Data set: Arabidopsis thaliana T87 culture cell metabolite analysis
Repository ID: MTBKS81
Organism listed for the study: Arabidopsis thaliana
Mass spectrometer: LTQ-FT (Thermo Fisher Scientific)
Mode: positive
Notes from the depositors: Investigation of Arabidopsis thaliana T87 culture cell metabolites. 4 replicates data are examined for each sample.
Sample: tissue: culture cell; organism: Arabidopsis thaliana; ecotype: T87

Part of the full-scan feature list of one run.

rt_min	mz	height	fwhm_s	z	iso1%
5.72	780.641	3.4e4	5	-	-
5.72	946.565	2.9e4	6	-	-
5.72	358.835	2.7e4	11	-	-
5.72	528.757	2.3e4	7	-	-
5.72	678.665	1.6e4	7	-	-
5.73	796.615	4.0e4	7	-	-
5.73	880.576	3.6e4	5	-	-
5.73	964.538	3.1e4	5	-	-
5.73	245.115	2.2e4	10	-	-
5.73	274.874	1.9e4	8	-	-
5.75	628.692	3.8e4	9	-	-
5.75	542.720	1.9e4	6	-	-
5.75	546.728	1.6e4	6	-	-
5.76	852.575	2.8e4	4	-	-
5.76	700.650	1.0e4	6	-	-
5.78	376.807	3.1e4	21	-	-
5.78	516.730	1.8e4	10	-	-
5.79	600.692	2.3e4	7	-	-
5.79	374.814	8.2e3	7	-	-
5.81	432.768	2.0e4	9	-	-
5.81	450.731	1.1e4	5	-	-
5.83	684.564	4.5e4	5	-	-
5.83	598.605	3.4e4	5	-	-
5.83	680.568	2.8e4	4	-	-
5.83	354.751	2.7e4	5	-	-
5.83	512.647	2.7e4	4	-	-
5.83	526.670	2.4e4	5	-	-
5.84	768.525	3.9e4	5	-	-
5.84	514.643	3.8e4	5	-	-
5.84	438.713	3.6e4	6	-	-
5.84	440.710	3.3e4	6	-	-
5.84	852.487	3.1e4	5	-	-
5.84	282.816	2.4e4	8	-	-
5.84	364.775	1.5e4	9	-	-
5.86	610.631	4.5e4	5	-	-
5.86	694.593	4.0e4	10	-	-
5.86	934.449	3.4e4	6	-	-
5.86	936.447	3.0e4	5	-	-
5.86	924.422	2.8e4	5	-	-
5.86	596.608	2.2e4	5	-	-
5.87	858.519	4.3e4	8	-	-
5.87	366.777	4.2e4	12	-	-
5.87	942.483	4.1e4	8	-	-
5.87	944.479	4.0e4	10	-	-
5.87	862.515	4.0e4	10	-	-
5.87	946.478	3.7e4	12	-	-
5.87	700.606	1.8e4	7	-	-
5.87	1018.414	1.6e4	5	-	-
5.87	223.461	1.6e4	13	-	-
5.89	292.845	4.1e4	7	-	-
5.89	952.511	4.0e4	5	-	-
5.89	704.622	3.9e4	6	-	-
5.89	292.846	3.1e4	10	-	-
5.89	206.886	3.1e4	17	-	-
5.89	536.699	2.7e4	8	-	-
5.89	620.661	2.2e4	5	-	-
5.92	290.844	4.1e4	7	-	-
5.92	872.545	3.5e4	5	-	-
5.92	542.720	3.4e4	5	-	-
5.92	956.505	3.3e4	6	-	-
5.92	374.803	3.1e4	7	-	-
5.92	458.762	2.8e4	9	-	-
5.92	526.758	2.5e4	5	-	-
5.93	544.718	1.5e4	5	-	-
5.96	310.258	3.3e4	4	-	-
5.98	266.159	4.1e4	5	-	-
5.99	219.025	1.4e4	12	-	-
6.01	223.463	1.6e4	13	-	-
6.04	953.431	2.1e4	6	-	-
6.05	287.163	4.0e4	6	-	-
6.05	369.058	2.7e4	5	-	-
6.07	432.172	2.3e4	6	-	-
6.07	331.102	2.3e4	4	-	-
6.07	338.249	1.1e4	4	-	-
6.08	489.194	2.5e4	5	-	-
6.08	219.026	2.5e4	5	-	-
6.08	756.278	1.6e4	4	-	-
6.08	399.138	1.4e4	6	-	-
6.10	309.058	2.8e4	5	-	-
6.11	270.118	3.1e4	4	-	-
6.11	249.206	2.3e4	6	-	-
6.11	219.027	2.1e4	3	-	-
6.11	223.468	1.0e4	6	-	-
6.11	381.084	7.8e3	7	-	-
6.13	814.283	4.3e4	7	-	-
6.13	270.118	1.4e4	6	-	-
6.18	328.120	9.3e3	8	-	-
6.19	295.111	1.3e4	7	-	-
6.21	326.115	2.1e4	6	-	-
6.21	518.172	1.8e4	12	-	-
6.21	396.253	1.4e4	10	-	-
6.21	543.121	1.3e4	9	-	-
6.21	1070.320	1.2e4	5	-	-
6.21	326.118	9.8e3	6	-	-
6.21	326.113	7.7e3	6	-	-
6.22	1179.418	3.6e4	6	1	50
6.22	354.212	1.5e4	7	-	-
6.22	726.267	9.6e3	7	-	-
6.24	282.103	2.2e4	4	-	-
6.24	310.221	1.1e4	6	-	-
6.25	282.607	1.8e4	10	-	-
6.25	326.110	8.7e3	6	-	-
6.27	563.231	3.0e4	5	1	51
6.27	284.134	2.5e4	7	-	-
6.27	295.115	1.4e4	9	-	-
6.27	653.215	1.1e4	7	-	-
6.28	435.633	4.0e4	5	-	-
6.28	959.285	3.5e4	9	-	-
6.28	608.241	2.6e4	10	-	-
6.28	352.265	2.4e4	6	-	-
6.28	310.223	1.9e4	5	-	-
6.28	435.628	1.7e4	5	-	-
6.28	440.145	1.6e4	14	-	-
6.28	564.157	1.1e4	11	-	-
6.30	260.112	4.3e4	5	-	-
6.30	906.330	3.3e4	10	-	-
6.30	260.109	2.9e4	7	-	-
6.30	564.251	1.2e4	11	-	-
6.31	446.188	4.4e4	15	-	-
6.31	980.329	3.9e4	6	-	-
6.31	227.557	3.3e4	12	-	-
6.31	439.135	1.8e4	10	-	-
6.31	872.297	1.6e4	5	-	-
6.31	352.273	8.5e3	5	-	-
6.33	227.556	3.2e4	7	-	-
6.33	310.223	2.7e4	4	-	-
6.33	478.214	2.6e4	8	-	-
6.33	1017.364	2.1e4	7	-	-
6.33	249.205	1.9e4	28	-	-
6.33	353.273	1.6e4	11	-	-
6.34	455.128	1.6e4	9	-	-
6.36	456.112	2.1e4	10	-	-
6.36	282.611	2.0e4	8	-	-
6.36	564.188	1.6e4	8	-	-
6.36	564.302	9.8e3	12	-	-
6.37	850.341	3.1e4	5	-	-
6.37	651.246	2.6e4	7	1	45
6.37	434.193	1.3e4	9	-	-
6.39	457.121	1.9e4	13	-	-
6.39	564.285	1.2e4	9	-	-
6.40	227.560	2.2e4	7	-	-
6.40	287.162	1.9e4	8	-	-
6.40	245.086	1.8e4	16	-	-
6.42	245.087	2.5e4	7	-	-
6.42	245.089	2.0e4	10	-	-
6.42	245.090	1.6e4	10	-	-
6.43	685.241	4.4e4	5	-	-
6.43	707.223	4.2e4	6	-	-
6.45	518.173	2.5e4	9	-	-
6.45	723.175	1.7e4	8	-	-
6.45	434.180	1.5e4	13	-	-
6.46	416.141	2.7e4	10	-	-
6.46	381.085	1.5e4	7	-	-
6.48	266.232	3.5e4	5	-	-
6.48	649.160	3.3e4	7	-	-
6.48	307.042	2.7e4	4	-	-
6.48	885.249	1.8e4	11	-	-
6.50	409.075	2.1e4	5	-	-
6.50	439.143	1.9e4	4	-	-
6.50	544.136	1.6e4	15	-	-
6.53	307.042	2.6e4	4	-	-
6.56	607.257	3.6e4	4	-	-
6.56	1189.439	1.8e4	5	-	-
6.59	445.195	3.8e4	5	-	-
6.59	293.061	2.3e4	7	-	-
6.60	266.232	3.3e4	4	-	-
6.60	619.207	3.1e4	5	-	-
6.62	509.208	4.4e4	4	-	-
6.62	255.107	2.5e4	11	-	-
6.63	272.131	2.3e4	5	-	-
6.63	358.171	1.5e4	6	-	-
6.65	1026.371	2.7e4	15	-	-
6.66	523.207	2.5e4	13	-	-
6.66	543.121	1.3e4	16	-	-
6.68	404.177	3.8e4	12	-	-
6.68	666.246	3.6e4	4	-	-
6.69	416.176	1.4e4	5	-	-
6.71	363.069	3.2e4	10	-	-
6.71	289.092	3.0e4	7	-	-
6.71	388.176	2.3e4	7	-	-
6.71	649.202	2.1e4	7	-	-
6.71	707.201	2.0e4	11	-	-
6.71	361.598	1.6e4	8	-	-
6.71	353.611	1.4e4	7	-	-
6.71	223.468	1.4e4	8	-	-
6.72	360.154	4.6e4	11	-	-
6.72	1369.476	3.6e4	12	-	-
6.72	523.188	2.1e4	10	-	-
6.72	366.109	1.9e4	6	-	-
6.74	276.119	2.1e4	5	-	-
6.74	381.089	8.2e3	7	-	-
6.75	667.230	4.1e4	11	-	-
6.75	446.187	3.2e4	11	-	-
6.75	1027.355	3.1e4	13	-	-
6.75	847.294	2.4e4	5	-	-
6.77	811.272	3.2e4	9	-	-
6.77	432.172	2.4e4	10	-	-
6.77	687.175	2.3e4	5	-	-
6.77	365.100	1.8e4	10	-	-
6.77	360.157	1.4e4	11	-	-
